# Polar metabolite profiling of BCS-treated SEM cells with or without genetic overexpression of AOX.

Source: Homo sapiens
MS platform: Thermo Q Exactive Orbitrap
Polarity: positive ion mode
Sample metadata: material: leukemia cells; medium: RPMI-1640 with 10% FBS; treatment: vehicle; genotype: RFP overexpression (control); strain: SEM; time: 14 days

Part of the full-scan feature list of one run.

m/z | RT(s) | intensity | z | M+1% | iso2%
464.280 | 123 | 1.8e5 | - | - | -
356.262 | 123 | 1.8e5 | - | - | -
527.129 | 123 | 1.4e5 | - | - | -
466.327 | 123 | 1.3e5 | - | - | -
664.453 | 123 | 1.3e5 | - | - | -
207.159 | 124 | 6.0e5 | - | - | -
123.080 | 124 | 4.2e5 | - | - | -
113.059 | 124 | 4.0e5 | - | - | -
312.237 | 124 | 3.7e5 | - | - | -
200.164 | 124 | 3.6e5 | - | - | -
487.097 | 124 | 3.5e5 | - | - | -
517.329 | 124 | 3.1e5 | - | - | -
330.335 | 124 | 2.9e5 | - | - | -
173.080 | 124 | 2.8e5 | - | - | -
219.122 | 124 | 2.6e5 | - | - | -
236.149 | 124 | 2.4e5 | - | - | -
285.216 | 124 | 2.1e5 | - | - | -
171.101 | 124 | 1.8e5 | - | - | -
207.137 | 124 | 1.8e5 | - | - | -
199.180 | 124 | 1.7e5 | - | - | -
328.108 | 124 | 1.1e5 | - | - | -
241.169 | 126 | 4.2e5 | - | - | -
393.157 | 126 | 3.9e5 | - | - | -
352.130 | 126 | 3.9e5 | - | - | -
252.059 | 126 | 3.6e5 | - | - | -
510.390 | 126 | 3.1e5 | - | - | -
114.037 | 126 | 3.0e5 | - | - | -
153.091 | 126 | 2.9e5 | - | - | -
91.054 | 126 | 2.7e5 | - | - | -
373.059 | 126 | 2.3e5 | - | - | -
169.085 | 126 | 2.1e5 | - | - | -
312.113 | 126 | 2.0e5 | - | - | -
974.738 | 126 | 1.9e5 | - | - | -
228.122 | 126 | 1.8e5 | - | - | -
480.343 | 126 | 1.6e5 | - | - | -
298.184 | 126 | 1.5e5 | - | - | -
240.195 | 127 | 6.2e5 | - | - | -
258.205 | 127 | 5.1e5 | - | - | -
220.133 | 127 | 4.4e5 | - | - | -
288.216 | 127 | 2.7e5 | - | - | -
608.384 | 127 | 2.4e5 | - | - | -
229.143 | 127 | 2.1e5 | - | - | -
117.054 | 127 | 2.1e5 | - | - | -
274.201 | 127 | 1.9e5 | - | - | -
324.163 | 127 | 1.9e5 | - | - | -
285.093 | 127 | 1.9e5 | - | - | -
151.111 | 127 | 1.8e5 | - | - | -
286.200 | 127 | 1.8e5 | - | - | -
169.122 | 127 | 1.7e5 | - | - | -
281.195 | 129 | 5.1e5 | - | - | -
564.355 | 129 | 3.6e5 | - | - | -
230.117 | 129 | 3.4e5 | - | - | -
191.127 | 129 | 3.0e5 | - | - | -
482.358 | 129 | 2.2e5 | - | - | -
199.169 | 129 | 2.2e5 | - | - | -
186.148 | 129 | 2.0e5 | - | - | -
164.106 | 129 | 1.8e5 | - | - | -
150.127 | 129 | 1.6e5 | - | - | -
214.143 | 129 | 1.5e5 | - | - | -
513.113 | 129 | 1.4e5 | - | - | -
183.101 | 130 | 4.2e5 | - | - | -
274.273 | 130 | 4.1e5 | - | - | -
380.035 | 130 | 3.5e5 | - | - | -
253.104 | 130 | 2.7e5 | - | - | -
346.155 | 130 | 2.5e5 | - | - | -
299.195 | 130 | 2.3e5 | - | - | -
136.112 | 130 | 2.2e5 | - | - | -
230.138 | 130 | 2.2e5 | - | - | -
139.111 | 130 | 1.7e5 | - | - | -
310.109 | 130 | 1.7e5 | - | - | -
193.107 | 130 | 1.5e5 | - | - | -
341.996 | 130 | 1.4e5 | - | - | -
290.268 | 130 | 1.3e5 | - | - | -
975.743 | 130 | 1.3e5 | - | - | -
230.247 | 130 | 1.2e5 | - | - | -
147.091 | 130 | 1.2e5 | - | - | -
124.112 | 132 | 3.9e5 | - | - | -
138.127 | 132 | 3.8e5 | - | - | -
294.154 | 132 | 3.7e5 | - | - | -
277.127 | 132 | 3.6e5 | - | - | -
227.177 | 132 | 3.1e5 | - | - | -
202.180 | 132 | 3.0e5 | - | - | -
155.106 | 132 | 2.9e5 | - | - | -
173.132 | 132 | 2.7e5 | - | - | -
395.992 | 132 | 2.6e5 | - | - | -
413.020 | 132 | 2.6e5 | - | - | -
345.284 | 132 | 2.5e5 | - | - | -
331.257 | 132 | 2.1e5 | - | - | -
149.117 | 132 | 2.0e5 | - | - | -
190.159 | 132 | 1.9e5 | - | - | -
174.112 | 132 | 1.9e5 | - | - | -
414.298 | 132 | 1.8e5 | - | - | -
272.137 | 132 | 1.4e5 | - | - | -
120.080 | 132 | 1.3e5 | - | - | -
87.044 | 132 | 1.1e5 | - | - | -
336.325 | 132 | 9.3e4 | - | - | -
238.044 | 133 | 3.3e5 | - | - | -
179.091 | 133 | 2.3e5 | - | - | -
72.044 | 133 | 2.2e5 | - | - | -
247.087 | 133 | 2.2e5 | - | - | -
